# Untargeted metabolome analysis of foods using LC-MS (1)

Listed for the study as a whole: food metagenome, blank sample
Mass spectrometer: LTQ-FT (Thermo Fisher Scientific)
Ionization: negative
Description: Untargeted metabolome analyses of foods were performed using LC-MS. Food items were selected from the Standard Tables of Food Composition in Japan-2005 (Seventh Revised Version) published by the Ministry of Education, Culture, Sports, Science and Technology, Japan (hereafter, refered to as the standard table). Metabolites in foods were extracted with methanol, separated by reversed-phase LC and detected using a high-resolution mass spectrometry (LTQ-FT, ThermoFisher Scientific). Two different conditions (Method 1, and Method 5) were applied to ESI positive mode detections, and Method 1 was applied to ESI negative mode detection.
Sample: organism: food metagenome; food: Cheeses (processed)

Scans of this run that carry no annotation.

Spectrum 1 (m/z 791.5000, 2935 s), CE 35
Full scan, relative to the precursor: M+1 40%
[
(436.331, 100%)
(468.350, 72%)
(773.556, 27%)
(322.293, 24%)
(418.347, 19%)
(424.446, 10%)
(278.278, 6%)
(581.543, 6%)
(549.476, 5%)
(645.400, 5%)
]

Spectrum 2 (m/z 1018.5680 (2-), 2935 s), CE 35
[
(1965.020, 100%)
(1000.602, 11%)
]

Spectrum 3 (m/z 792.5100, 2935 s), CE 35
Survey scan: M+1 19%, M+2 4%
[
(436.342, 100%)
(468.368, 66%)
(773.474, 28%)
(469.483, 26%)
(437.335, 25%)
(322.254, 21%)
(774.591, 20%)
(418.391, 15%)
(424.429, 9%)
(323.255, 7%)
(419.451, 5%)
(549.571, 4%)
]

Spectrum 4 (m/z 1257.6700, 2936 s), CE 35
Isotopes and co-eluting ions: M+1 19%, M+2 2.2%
[
(1238.612, 100%)
(1239.631, 21%)
(1107.608, 12%)
(896.552, 11%)
(895.585, 10%)
(894.641, 10%)
(1105.542, 8%)
(1106.581, 7%)
(1063.605, 6%)
(1194.729, 5%)
(1058.542, 4%)
(475.291, 4%)
]

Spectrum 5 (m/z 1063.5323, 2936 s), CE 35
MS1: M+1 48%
[
(983.598, 100%)
(1045.465, 28%)
(889.559, 27%)
(1001.521, 11%)
(959.566, 11%)
(776.520, 8%)
]

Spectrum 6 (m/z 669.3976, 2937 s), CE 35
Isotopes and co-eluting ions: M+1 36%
[
(538.403, 100%)
(471.408, 62%)
(520.383, 45%)
(294.164, 34%)
(494.473, 29%)
(199.115, 16%)
(625.630, 8%)
(311.343, 6%)
(243.215, 6%)
(374.362, 6%)
(340.304, 5%)
(276.300, 5%)
]

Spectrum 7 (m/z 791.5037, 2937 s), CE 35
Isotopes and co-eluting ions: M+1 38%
[
(436.320, 100%)
(468.329, 64%)
(773.531, 38%)
(322.234, 27%)
(418.327, 14%)
(424.409, 11%)
(549.421, 9%)
(581.457, 5%)
(278.281, 4%)
]

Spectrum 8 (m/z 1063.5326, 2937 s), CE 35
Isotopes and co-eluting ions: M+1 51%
[
(983.609, 100%)
(1045.475, 33%)
(889.589, 27%)
(776.553, 10%)
(959.540, 10%)
(1001.537, 8%)
]

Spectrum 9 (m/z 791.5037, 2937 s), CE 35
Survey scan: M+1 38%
[
(436.349, 100%)
(468.359, 71%)
(773.544, 36%)
(437.402, 23%)
(322.282, 20%)
(774.489, 17%)
(418.378, 14%)
(469.424, 12%)
(581.533, 7%)
(424.449, 6%)
(419.326, 6%)
(278.290, 4%)
(549.461, 4%)
]

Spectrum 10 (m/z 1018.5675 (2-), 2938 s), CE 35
[
(1983.697, 100%)
(1000.404, 69%)
(1001.368, 20%)
(903.556, 13%)
(1996.437, 13%)
(772.534, 10%)
(983.546, 8%)
(853.519, 6%)
(642.657, 6%)
(1910.521, 6%)
(885.704, 5%)
(733.492, 5%)
(904.648, 5%)
(1435.974, 4%)
]

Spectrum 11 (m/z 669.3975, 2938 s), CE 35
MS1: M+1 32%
[
(538.383, 100%)
(471.369, 65%)
(520.382, 52%)
(294.206, 35%)
(494.385, 28%)
(199.177, 15%)
(296.316, 7%)
(311.327, 6%)
(340.343, 6%)
(390.457, 6%)
(243.016, 5%)
(276.248, 5%)
(374.197, 4%)
]

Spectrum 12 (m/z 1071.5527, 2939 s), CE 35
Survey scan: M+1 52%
[
(1053.564, 100%)
(733.409, 23%)
(861.470, 20%)
(906.433, 19%)
(374.300, 19%)
(844.596, 8%)
(489.269, 8%)
(695.396, 8%)
(1009.653, 7%)
(715.348, 6%)
(862.469, 5%)
(843.414, 5%)
]

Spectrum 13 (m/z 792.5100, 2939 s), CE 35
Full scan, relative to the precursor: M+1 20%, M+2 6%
[
(436.354, 100%)
(468.352, 61%)
(437.344, 38%)
(773.514, 32%)
(322.251, 25%)
(469.364, 19%)
(774.530, 19%)
(418.383, 18%)
(424.413, 8%)
(581.522, 6%)
(323.277, 6%)
(419.497, 6%)
(582.387, 6%)
(549.381, 4%)
]

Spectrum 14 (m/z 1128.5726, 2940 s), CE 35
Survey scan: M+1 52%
[
(1110.540, 100%)
(733.489, 24%)
(963.604, 14%)
(374.207, 14%)
(489.376, 9%)
(752.567, 9%)
(919.493, 8%)
(1066.521, 8%)
(958.568, 6%)
(1111.346, 4%)
]

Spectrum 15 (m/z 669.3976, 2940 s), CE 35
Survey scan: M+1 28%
[
(538.349, 100%)
(471.319, 54%)
(520.479, 44%)
(494.369, 32%)
(294.242, 29%)
(199.161, 12%)
(340.327, 8%)
(276.265, 6%)
(296.206, 6%)
(374.334, 6%)
(625.565, 5%)
(243.163, 4%)
(390.356, 4%)
]

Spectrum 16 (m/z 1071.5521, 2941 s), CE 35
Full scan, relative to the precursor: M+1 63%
[
(1053.521, 100%)
(733.412, 21%)
(906.540, 19%)
(374.321, 19%)
(861.438, 18%)
(489.381, 9%)
(862.502, 7%)
(844.439, 7%)
(695.414, 7%)
(1009.635, 6%)
(715.384, 6%)
(843.539, 5%)
(696.422, 4%)
]

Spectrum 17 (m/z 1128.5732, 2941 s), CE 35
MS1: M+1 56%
[
(1110.541, 100%)
(733.457, 19%)
(374.231, 15%)
(963.628, 14%)
(1066.625, 9%)
(919.538, 8%)
(489.228, 7%)
(958.556, 6%)
(752.462, 6%)
(1111.572, 5%)
(715.483, 5%)
]

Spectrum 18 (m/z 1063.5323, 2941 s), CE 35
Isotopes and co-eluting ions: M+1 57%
[
(983.521, 100%)
(984.565, 62%)
(1045.386, 36%)
(889.618, 29%)
(1046.425, 23%)
(890.657, 17%)
(1001.477, 10%)
(959.573, 10%)
(960.625, 9%)
(776.513, 7%)
(1002.508, 6%)
(777.479, 5%)
]

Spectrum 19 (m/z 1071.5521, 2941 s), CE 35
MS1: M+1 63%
[
(1053.559, 100%)
(1054.525, 61%)
(733.464, 31%)
(374.292, 23%)
(861.480, 20%)
(906.431, 18%)
(862.527, 17%)
(489.273, 11%)
(844.548, 10%)
(695.424, 10%)
(907.560, 8%)
(734.517, 8%)
(715.405, 7%)
(337.246, 6%)
]

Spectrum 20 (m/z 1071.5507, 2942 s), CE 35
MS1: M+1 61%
[
(1053.519, 100%)
(733.447, 25%)
(374.243, 19%)
(906.488, 18%)
(861.445, 16%)
(862.523, 8%)
(489.438, 8%)
(715.485, 8%)
(695.471, 8%)
(844.503, 8%)
(1009.661, 6%)
(843.432, 6%)
(337.221, 5%)
]

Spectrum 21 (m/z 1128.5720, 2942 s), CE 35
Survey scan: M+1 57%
[
(1110.530, 100%)
(963.465, 19%)
(733.414, 17%)
(374.214, 12%)
(752.428, 8%)
(919.633, 7%)
(1066.532, 6%)
(1111.518, 6%)
(715.396, 5%)
(489.317, 5%)
(958.483, 4%)
(394.245, 4%)
]

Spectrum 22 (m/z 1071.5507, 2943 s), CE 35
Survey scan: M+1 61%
[
(1054.545, 100%)
(1053.537, 85%)
(733.432, 31%)
(374.220, 27%)
(861.462, 21%)
(862.500, 20%)
(906.480, 20%)
(734.520, 17%)
(907.550, 13%)
(489.264, 13%)
(844.489, 12%)
(695.425, 9%)
(337.263, 9%)
(696.405, 9%)
]

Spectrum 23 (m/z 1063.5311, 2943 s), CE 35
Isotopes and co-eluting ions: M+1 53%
[
(984.667, 100%)
(1046.391, 36%)
(983.711, 27%)
(890.753, 19%)
(960.669, 13%)
(889.864, 11%)
(1002.498, 8%)
(1045.388, 8%)
(777.616, 6%)
]

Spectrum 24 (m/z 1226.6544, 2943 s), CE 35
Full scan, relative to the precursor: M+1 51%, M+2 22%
[
(771.459, 100%)
(1209.582, 31%)
(1061.610, 19%)
(1184.647, 18%)
(1019.696, 18%)
(643.448, 17%)
(1208.525, 14%)
(789.526, 14%)
(582.384, 6%)
(754.500, 6%)
(886.548, 6%)
(626.409, 5%)
(869.426, 5%)
(1019.005, 5%)
]

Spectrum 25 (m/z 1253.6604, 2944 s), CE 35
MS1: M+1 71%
[
(1235.608, 100%)
(893.543, 30%)
(1104.517, 25%)
(1060.668, 11%)
(473.265, 9%)
(1191.665, 7%)
(408.334, 7%)
(358.144, 5%)
(894.517, 5%)
(1055.498, 4%)
]

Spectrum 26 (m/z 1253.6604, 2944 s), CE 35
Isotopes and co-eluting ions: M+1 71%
[
(1235.621, 100%)
(1236.615, 64%)
(893.571, 36%)
(1104.649, 29%)
(894.543, 20%)
(473.253, 16%)
(1060.603, 14%)
(1105.566, 13%)
(408.349, 12%)
(358.204, 7%)
(1061.568, 7%)
(1191.695, 6%)
(1192.647, 5%)
(779.440, 5%)
]

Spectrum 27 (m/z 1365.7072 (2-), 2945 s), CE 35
[
(1987.684, 100%)
]

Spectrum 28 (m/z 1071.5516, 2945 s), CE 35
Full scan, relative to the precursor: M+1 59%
[
(1053.503, 100%)
(1054.513, 61%)
(733.467, 29%)
(374.316, 24%)
(861.506, 23%)
(906.420, 19%)
(862.582, 15%)
(844.455, 13%)
(734.454, 10%)
(489.309, 9%)
(907.471, 8%)
(715.440, 8%)
(695.442, 8%)
(696.445, 8%)
]

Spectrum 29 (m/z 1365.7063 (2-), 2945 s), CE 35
[
(1967.934, 100%)
(1348.387, 48%)
(1335.717, 44%)
(1344.859, 22%)
(920.565, 20%)
(1327.728, 13%)
(1339.365, 13%)
(1205.981, 11%)
(1236.729, 11%)
(520.321, 10%)
(1032.742, 9%)
(1904.695, 8%)
(1459.672, 8%)
(1322.749, 8%)
]

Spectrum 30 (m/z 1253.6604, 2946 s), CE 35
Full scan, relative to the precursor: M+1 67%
[
(1235.606, 100%)
(893.548, 30%)
(1104.515, 26%)
(473.396, 12%)
(1060.651, 9%)
(1191.681, 8%)
(408.350, 8%)
(894.646, 7%)
(358.110, 6%)
(1055.499, 4%)
]

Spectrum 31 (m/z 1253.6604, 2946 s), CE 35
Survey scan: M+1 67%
[
(1235.606, 100%)
(1236.693, 54%)
(1104.558, 31%)
(893.540, 29%)
(894.566, 19%)
(473.249, 18%)
(1105.543, 15%)
(1060.557, 14%)
(408.271, 10%)
(358.214, 9%)
(1061.745, 7%)
(1191.616, 5%)
(779.486, 5%)
(875.479, 4%)
]

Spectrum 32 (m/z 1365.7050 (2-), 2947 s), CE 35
[
(1997.316, 100%)
(1347.483, 87%)
(1236.659, 61%)
(1335.891, 47%)
(1990.282, 40%)
(1218.454, 26%)
(1581.817, 17%)
(804.574, 16%)
(1305.793, 14%)
(1317.695, 12%)
(1019.819, 12%)
(1348.661, 10%)
(908.711, 8%)
(1998.009, 7%)
]

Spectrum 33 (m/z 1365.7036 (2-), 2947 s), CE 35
[
(1347.708, 100%)
(1964.103, 82%)
(1205.940, 63%)
(1335.913, 55%)
(1349.638, 51%)
(1348.645, 51%)
(1218.507, 40%)
(946.875, 27%)
(803.221, 26%)
(1165.848, 25%)
(1236.726, 25%)
(1318.043, 21%)
(1051.088, 21%)
(1998.104, 19%)
]

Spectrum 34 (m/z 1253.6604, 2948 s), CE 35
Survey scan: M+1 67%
[
(1236.588, 100%)
(1237.614, 41%)
(894.574, 30%)
(1105.539, 28%)
(1061.625, 13%)
(893.545, 9%)
(473.292, 9%)
(895.567, 9%)
(1106.572, 8%)
(408.311, 8%)
(1192.658, 7%)
(474.395, 5%)
(1056.622, 5%)
(409.446, 5%)
]

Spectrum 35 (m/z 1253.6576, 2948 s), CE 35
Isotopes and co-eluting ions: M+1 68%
[
(1235.607, 100%)
(1104.572, 29%)
(893.563, 29%)
(1060.648, 15%)
(473.274, 12%)
(1191.715, 8%)
(408.428, 7%)
(358.208, 5%)
(894.620, 4%)
(1055.651, 4%)
]

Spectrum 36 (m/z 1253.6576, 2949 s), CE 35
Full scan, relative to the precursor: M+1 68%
[
(1235.632, 100%)
(1236.615, 63%)
(893.586, 36%)
(1104.595, 32%)
(894.642, 19%)
(473.299, 15%)
(1105.668, 13%)
(408.321, 13%)
(1060.598, 12%)
(358.288, 7%)
(1191.777, 7%)
(1061.630, 6%)
(779.456, 4%)
(1022.512, 4%)
]

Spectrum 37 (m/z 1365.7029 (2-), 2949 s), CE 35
[
(1347.654, 100%)
(1333.411, 57%)
(1271.396, 52%)
(1236.786, 42%)
(1343.768, 35%)
(1259.730, 30%)
(1335.903, 27%)
(1218.561, 25%)
(1338.556, 21%)
(757.622, 18%)
(1241.604, 18%)
(773.502, 18%)
(1330.658, 17%)
(1975.209, 17%)
]

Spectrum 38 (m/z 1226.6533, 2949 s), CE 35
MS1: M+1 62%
[
(771.469, 100%)
(1209.702, 35%)
(1019.497, 21%)
(1061.586, 21%)
(1208.820, 18%)
(643.508, 17%)
(1184.559, 17%)
(789.485, 13%)
(754.586, 6%)
(582.416, 6%)
(886.512, 6%)
(869.547, 5%)
(436.340, 4%)
(626.606, 4%)
]

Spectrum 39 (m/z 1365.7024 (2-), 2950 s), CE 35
[
(1335.890, 100%)
(1348.771, 78%)
(1347.700, 72%)
(1007.812, 60%)
(1205.955, 59%)
(1217.887, 52%)
(1329.282, 47%)
(1090.258, 36%)
(1028.539, 28%)
(676.485, 27%)
(1097.550, 26%)
(1317.629, 23%)
(1661.809, 22%)
(794.433, 22%)
]

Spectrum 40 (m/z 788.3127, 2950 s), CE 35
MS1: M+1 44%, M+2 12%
[
(659.306, 100%)
(770.396, 29%)
(292.158, 14%)
(744.434, 10%)
]

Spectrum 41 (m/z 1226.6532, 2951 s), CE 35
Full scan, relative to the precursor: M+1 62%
[
(771.459, 100%)
(1209.659, 35%)
(1019.667, 22%)
(1061.603, 20%)
(1184.607, 18%)
(1208.554, 14%)
(643.496, 13%)
(789.574, 13%)
(754.412, 7%)
(869.623, 7%)
(582.341, 6%)
(626.524, 6%)
(886.570, 5%)
(729.476, 5%)
]

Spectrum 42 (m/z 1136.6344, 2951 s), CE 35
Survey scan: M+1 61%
[
(1118.614, 100%)
(940.693, 75%)
(1005.519, 27%)
(794.490, 16%)
(961.481, 14%)
(455.337, 10%)
(795.563, 9%)
(340.275, 7%)
(1074.722, 6%)
(922.464, 6%)
(552.040, 5%)
(776.786, 5%)
]

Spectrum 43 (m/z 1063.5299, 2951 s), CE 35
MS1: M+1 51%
[
(984.532, 100%)
(983.583, 36%)
(1046.462, 32%)
(890.650, 16%)
(1045.446, 13%)
(960.595, 11%)
(889.869, 10%)
(1002.638, 8%)
(932.460, 6%)
(777.578, 5%)
]

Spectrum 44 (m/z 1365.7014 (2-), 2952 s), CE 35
[
(1347.655, 100%)
(1334.914, 86%)
(1102.584, 47%)
(852.859, 33%)
(1236.697, 30%)
(1303.541, 28%)
(1235.762, 23%)
(1172.554, 22%)
(1120.014, 20%)
(1004.809, 19%)
(1348.478, 18%)
(1967.321, 17%)
(773.812, 17%)
(1006.282, 16%)
]

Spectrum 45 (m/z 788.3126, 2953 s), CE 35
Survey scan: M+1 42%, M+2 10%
[
(659.328, 100%)
(770.402, 27%)
(292.117, 14%)
(744.447, 8%)
]

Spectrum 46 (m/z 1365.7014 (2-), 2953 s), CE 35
[
(1334.677, 100%)
(1347.350, 99%)
(1321.858, 83%)
(1328.733, 75%)
(1346.439, 55%)
(1995.262, 49%)
(1323.008, 42%)
(1216.660, 37%)
(696.440, 37%)
(1214.767, 37%)
(1941.635, 32%)
(1934.354, 27%)
(1320.776, 26%)
(1977.870, 25%)
]

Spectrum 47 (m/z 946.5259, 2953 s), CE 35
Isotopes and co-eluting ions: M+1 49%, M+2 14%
[
(482.407, 100%)
(928.494, 31%)
(771.464, 26%)
(591.490, 19%)
(924.492, 15%)
(815.495, 13%)
(902.604, 10%)
(882.664, 9%)
(884.546, 7%)
(776.572, 6%)
(595.382, 5%)
]

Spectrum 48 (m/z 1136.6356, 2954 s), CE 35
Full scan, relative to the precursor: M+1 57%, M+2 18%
[
(1118.649, 100%)
(940.511, 81%)
(1005.458, 21%)
(455.362, 17%)
(794.546, 15%)
(961.821, 11%)
(598.500, 9%)
(1074.689, 9%)
(922.454, 8%)
(340.232, 6%)
(795.553, 5%)
(552.145, 5%)
(508.443, 5%)
]

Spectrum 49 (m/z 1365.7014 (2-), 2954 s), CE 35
[
(1898.600, 100%)
(1972.713, 44%)
(1985.702, 41%)
(1348.559, 34%)
(1237.807, 28%)
(1971.669, 24%)
(1344.762, 21%)
(1956.471, 18%)
(953.736, 17%)
(1217.562, 16%)
(1934.401, 16%)
(971.463, 16%)
(1157.764, 13%)
(1229.218, 12%)
]

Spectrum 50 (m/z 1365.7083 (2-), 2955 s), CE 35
[
(1959.182, 100%)
(1334.986, 45%)
(1235.590, 44%)
(1338.469, 30%)
(1346.528, 28%)
(1340.961, 26%)
(1967.469, 23%)
(541.313, 22%)
(973.563, 19%)
(477.344, 19%)
(1119.818, 18%)
(1303.998, 17%)
(1284.567, 15%)
(1006.985, 14%)
]

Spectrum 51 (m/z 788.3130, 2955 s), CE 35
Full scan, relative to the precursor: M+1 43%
[
(659.327, 100%)
(770.217, 30%)
(292.115, 17%)
(744.504, 6%)
]

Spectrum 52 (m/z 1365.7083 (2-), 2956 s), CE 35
[
(1966.755, 100%)
(953.440, 18%)
(1348.277, 15%)
(1990.900, 8%)
(1235.690, 7%)
(1349.816, 7%)
(1345.171, 6%)
(1219.378, 5%)
(1351.595, 5%)
(1304.883, 5%)
(1997.948, 4%)
(613.635, 4%)
(977.703, 4%)
]

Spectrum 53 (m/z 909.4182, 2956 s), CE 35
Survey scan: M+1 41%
[
(847.481, 100%)
(891.436, 32%)
]

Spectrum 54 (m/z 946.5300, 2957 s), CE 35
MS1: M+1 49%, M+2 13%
[
(482.346, 100%)
(928.482, 37%)
(924.411, 32%)
(771.498, 24%)
(591.402, 21%)
(815.513, 16%)
(902.509, 16%)
(882.608, 8%)
(776.547, 7%)
(595.453, 5%)
(884.625, 5%)
(758.240, 5%)
(613.526, 4%)
]

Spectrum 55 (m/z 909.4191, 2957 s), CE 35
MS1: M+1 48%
[
(847.533, 100%)
(891.470, 35%)
]

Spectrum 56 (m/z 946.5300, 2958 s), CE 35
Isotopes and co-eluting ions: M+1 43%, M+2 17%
[
(482.337, 100%)
(928.461, 35%)
(771.621, 23%)
(591.542, 17%)
(776.561, 12%)
(815.521, 11%)
(882.608, 9%)
(924.537, 9%)
(884.700, 7%)
(595.541, 7%)
(758.499, 5%)
(613.478, 5%)
(902.634, 4%)
]

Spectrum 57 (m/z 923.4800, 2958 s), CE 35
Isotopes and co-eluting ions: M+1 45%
[
(468.399, 100%)
(582.373, 34%)
(906.496, 33%)
(905.456, 24%)
(792.539, 15%)
(748.481, 15%)
(340.232, 11%)
(339.282, 11%)
(679.357, 10%)
(486.335, 8%)
(323.217, 8%)
(713.596, 7%)
(566.368, 5%)
(436.214, 4%)
]

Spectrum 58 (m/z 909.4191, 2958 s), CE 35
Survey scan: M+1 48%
[
(848.449, 100%)
(847.509, 67%)
(892.441, 31%)
(891.457, 22%)
]

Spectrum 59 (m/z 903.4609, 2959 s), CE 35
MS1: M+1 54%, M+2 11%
[
(885.434, 100%)
(374.254, 28%)
(527.351, 19%)
(738.303, 13%)
(489.397, 13%)
(733.521, 10%)
(881.514, 9%)
(841.512, 6%)
(694.508, 6%)
(357.314, 5%)
]

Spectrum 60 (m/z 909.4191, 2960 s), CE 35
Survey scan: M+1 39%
[
(847.460, 100%)
(891.424, 33%)
]
